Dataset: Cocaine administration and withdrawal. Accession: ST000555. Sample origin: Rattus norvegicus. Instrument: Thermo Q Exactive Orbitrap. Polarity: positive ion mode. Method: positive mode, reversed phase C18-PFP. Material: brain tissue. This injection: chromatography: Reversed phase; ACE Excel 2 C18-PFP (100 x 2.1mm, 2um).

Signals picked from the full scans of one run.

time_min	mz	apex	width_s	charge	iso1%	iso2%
5.30	402.1	3.1e4	7	-	-	-
5.30	592.1	2.9e4	3	-	-	-
5.31	371.2	5.4e4	3	-	-	-
5.31	348.2	3.3e4	8	-	-	-
5.31	617.4	3.0e4	6	-	-	-
5.32	812.5	1.3e5	6	1	63	-
5.32	746.5	9.8e4	7	1	54	27
5.32	273.2	5.9e4	7	-	-	-
5.32	295.2	5.4e4	6	-	-	-
5.32	282.6	3.8e4	4	-	-	-
5.32	822.5	3.8e4	3	-	-	-
5.32	257.0	9.1e4	5	-	-	-
5.32	718.3	8.3e4	2	1	49	-
5.32	906.0	6.1e4	3	-	-	-
5.32	251.3	5.3e4	3	-	-	-
5.32	207.2	4.7e4	3	-	-	-
5.32	882.1	3.6e4	7	1	65	-
5.32	179.4	3.5e4	3	-	-	-
5.32	402.7	3.1e4	4	-	-	-
5.33	104.2	3.7e4	7	-	-	-
5.33	401.3	3.7e4	8	-	-	-
5.33	372.2	3.6e4	14	-	-	-
5.33	260.2	3.5e4	5	-	-	-
5.33	352.3	3.3e4	5	-	-	-
5.33	577.6	3.3e4	3	-	-	-
5.33	292.2	3.3e4	7	-	-	-
5.34	289.4	7.9e4	2	-	-	-
5.34	287.0	5.4e4	2	-	-	-
5.34	293.2	5.3e4	4	-	-	-
5.34	309.3	5.2e4	2	-	-	-
5.34	291.1	5.1e4	4	-	-	-
5.34	641.9	4.1e4	3	-	-	-
5.34	357.3	4.1e4	7	-	-	-
5.34	396.3	3.8e4	6	-	-	-
5.34	550.1	3.6e4	3	-	-	-
5.34	440.3	3.5e4	4	-	-	-
5.34	462.2	3.4e4	11	-	-	-
5.34	160.4	3.4e4	5	-	-	-
5.34	602.0	3.2e4	3	-	-	-
5.34	684.6	3.1e4	3	-	-	-
5.34	661.6	3.0e4	5	-	-	-
5.34	486.2	3.0e4	16	-	-	-
5.34	561.5	2.9e4	3	-	-	-
5.35	551.9	6.1e4	3	-	-	-
5.35	312.2	5.4e4	2	-	-	-
5.35	576.3	4.4e4	4	-	-	-
5.35	445.4	4.2e4	4	-	-	-
5.35	317.2	4.1e4	4	-	-	-
5.35	664.6	3.6e4	5	-	-	-
5.35	594.2	3.0e4	4	-	-	-
5.35	444.3	8.4e4	2	-	-	-
5.35	400.2	5.5e4	2	-	-	-
5.35	488.4	5.4e4	3	1	50	-
5.35	532.4	4.5e4	2	-	-	-
5.35	405.3	4.3e4	2	-	-	-
5.35	356.2	4.0e4	3	-	-	-
5.36	564.2	1.0e5	2	-	-	-
5.36	535.2	8.6e4	3	-	-	-
5.36	289.0	7.3e4	2	-	-	-
5.36	637.4	7.1e4	2	1	64	-
5.36	606.0	4.5e4	3	-	-	-
5.36	511.2	4.4e4	2	-	-	-
5.36	502.1	3.6e4	8	-	-	-
5.36	665.6	3.4e4	5	-	-	-
5.36	572.6	3.1e4	3	-	-	-
5.36	694.2	2.9e4	2	-	-	-
5.37	500.1	8.8e4	2	-	-	-
5.37	533.5	8.5e4	3	1	51	-
5.37	236.4	7.1e4	2	-	-	-
5.37	501.3	5.6e4	3	-	-	-
5.37	245.2	4.1e4	2	-	-	-
5.37	548.2	3.5e4	4	-	-	-
5.37	244.2	8.1e4	2	-	-	-
5.37	535.4	7.1e4	3	-	-	-
5.37	464.3	6.7e4	3	-	-	-
5.37	497.2	6.7e4	2	-	-	-
5.37	228.4	5.3e4	2	-	-	-
5.37	541.4	5.1e4	5	-	-	-
5.37	549.0	4.9e4	2	-	-	-
5.37	504.7	3.2e4	4	-	-	-
5.37	523.2	3.0e4	5	-	-	-
5.37	471.2	2.9e4	2	-	-	-
5.38	518.4	6.3e4	2	-	-	-
5.38	552.8	3.4e4	3	-	-	-
5.39	536.2	8.8e4	2	-	-	-
5.39	476.3	6.2e4	3	-	-	-
5.39	614.3	5.3e4	2	-	-	-
5.39	540.5	3.3e4	6	-	-	-
5.39	219.3	3.1e4	2	-	-	-
5.39	282.3	3.1e4	3	-	-	-
5.39	321.3	2.9e4	12	-	-	-
5.40	373.3	8.5e4	3	-	-	-
5.40	302.2	4.9e4	3	-	-	-
5.40	568.6	4.2e4	3	-	-	-
5.40	612.3	4.1e4	10	-	-	-
5.40	329.4	4.0e4	4	-	-	-
5.40	511.5	3.4e4	4	-	-	-
5.40	792.6	3.3e4	11	-	-	-
5.40	402.3	3.3e4	4	-	-	-
5.41	516.3	4.8e4	2	-	-	-
5.41	288.4	4.3e4	15	-	-	-
5.41	501.8	8.1e4	2	-	-	-
5.41	316.1	7.0e4	3	-	-	-
5.41	167.1	6.7e4	5	-	-	-
5.41	474.3	5.2e4	3	-	-	-
5.41	684.5	3.2e4	3	-	-	-
5.41	538.2	3.0e4	4	-	-	-
5.42	714.2	1.2e5	2	1	59	-
5.42	318.1	1.2e5	4	1	32	-
5.42	640.4	7.0e4	3	1	56	-
5.42	771.6	6.1e4	5	-	-	-
5.42	719.6	5.3e4	2	-	-	-
5.42	604.3	3.4e4	4	-	-	-
5.42	810.6	3.1e4	3	1	79	-
5.42	491.3	3.0e4	7	-	-	-
5.43	634.4	6.9e4	3	-	-	-
5.43	722.4	5.1e4	3	1	59	-
5.43	766.4	3.8e4	3	-	-	-
5.43	630.5	3.6e4	3	1	47	-
5.43	426.2	3.6e4	5	-	-	-
5.43	596.4	3.1e4	5	-	-	-
5.43	544.4	1.4e5	2	1	42	-
5.43	590.4	1.0e5	2	1	36	-
5.43	678.4	7.4e4	3	-	-	-
5.43	679.6	6.6e4	3	-	-	-
5.43	503.3	5.4e4	5	-	-	-
5.43	283.1	5.0e4	5	-	-	-
5.43	635.5	4.8e4	3	-	-	-
5.43	454.4	3.9e4	5	-	-	-
5.43	498.3	3.6e4	7	-	-	-
5.43	593.4	3.0e4	4	-	-	-
5.44	458.3	9.6e4	2	1	43	-
5.44	546.4	8.4e4	2	1	47	-
5.44	278.3	4.7e4	2	-	-	-
5.44	360.2	4.0e4	3	-	-	-
5.44	793.5	4.0e4	10	-	-	-
5.44	415.3	4.0e4	5	-	-	-
5.44	427.3	3.9e4	5	-	-	-
5.44	595.4	3.7e4	3	-	-	-
5.44	419.3	3.7e4	3	-	-	-
5.44	322.3	3.7e4	5	-	-	-
5.44	515.7	3.5e4	7	-	-	-
5.44	551.5	3.4e4	3	-	-	-
5.44	464.5	3.4e4	5	-	-	-
5.44	326.3	3.1e4	3	-	-	-
5.44	410.3	3.0e4	2	-	-	-
5.44	420.3	3.0e4	2	-	-	-
5.44	560.7	2.9e4	8	-	-	-
5.44	499.3	2.9e4	5	-	-	-
5.45	770.5	1.0e5	5	-	-	-
5.45	502.4	8.5e4	4	-	-	-
5.45	414.2	7.5e4	2	-	-	-
5.45	680.6	6.3e4	3	-	-	-
5.45	463.4	6.0e4	2	-	-	-
5.45	772.5	5.4e4	10	-	-	-
5.45	557.6	3.6e4	5	-	-	-
5.45	500.3	9.6e4	2	-	-	-
5.45	542.4	8.3e4	2	-	-	-
5.45	280.3	4.3e4	3	-	-	-
5.45	269.3	4.0e4	4	-	-	-
5.45	585.4	3.4e4	8	-	-	-
5.45	550.6	3.0e4	9	-	-	-
5.46	564.1	1.3e5	2	1	53	-
5.46	272.3	9.9e4	2	-	-	-
5.46	605.5	8.4e4	3	1	55	-
5.46	281.3	6.8e4	2	-	-	-
5.46	566.3	6.6e4	4	1	58	-
5.46	96.4	5.1e4	2	-	-	-
5.46	620.3	5.1e4	2	1	39	-
5.46	607.5	4.9e4	18	-	-	-
5.46	850.0	4.1e4	2	-	-	-
5.46	578.4	3.1e4	4	-	-	-
5.46	570.4	3.0e4	9	-	-	-
5.46	881.5	3.0e4	7	-	-	-
5.47	284.3	5.4e4	2	-	-	-
5.47	273.2	4.9e4	3	-	-	-
5.47	264.4	4.9e4	2	-	-	-
5.47	531.7	3.5e4	10	-	-	-
5.47	469.5	3.4e4	3	-	-	-
5.48	375.4	1.5e5	2	-	-	-
5.48	369.4	5.6e4	2	-	-	-
5.48	353.3	4.2e4	4	-	-	-
5.49	663.5	4.3e4	5	-	-	-
5.49	638.3	3.7e4	4	-	-	-
5.49	820.6	3.7e4	7	-	-	-
5.49	512.3	3.2e4	10	-	-	-
5.49	256.2	3.1e4	5	-	-	-
5.49	728.3	7.9e4	7	1	45	-
5.49	609.4	7.0e4	19	-	-	-
5.49	451.3	5.1e4	10	-	-	-
5.49	294.3	4.9e4	3	-	-	-
5.49	468.3	3.8e4	3	-	-	-
5.49	350.2	3.5e4	4	-	-	-
5.49	311.4	3.1e4	4	-	-	-
5.50	613.4	3.3e4	10	-	-	-
5.50	449.6	3.2e4	3	-	-	-
5.51	329.2	4.2e4	5	-	-	-
5.51	268.3	3.8e4	7	-	-	-
5.51	604.4	3.4e4	10	-	-	-
5.52	642.4	1.3e5	3	1	36	20
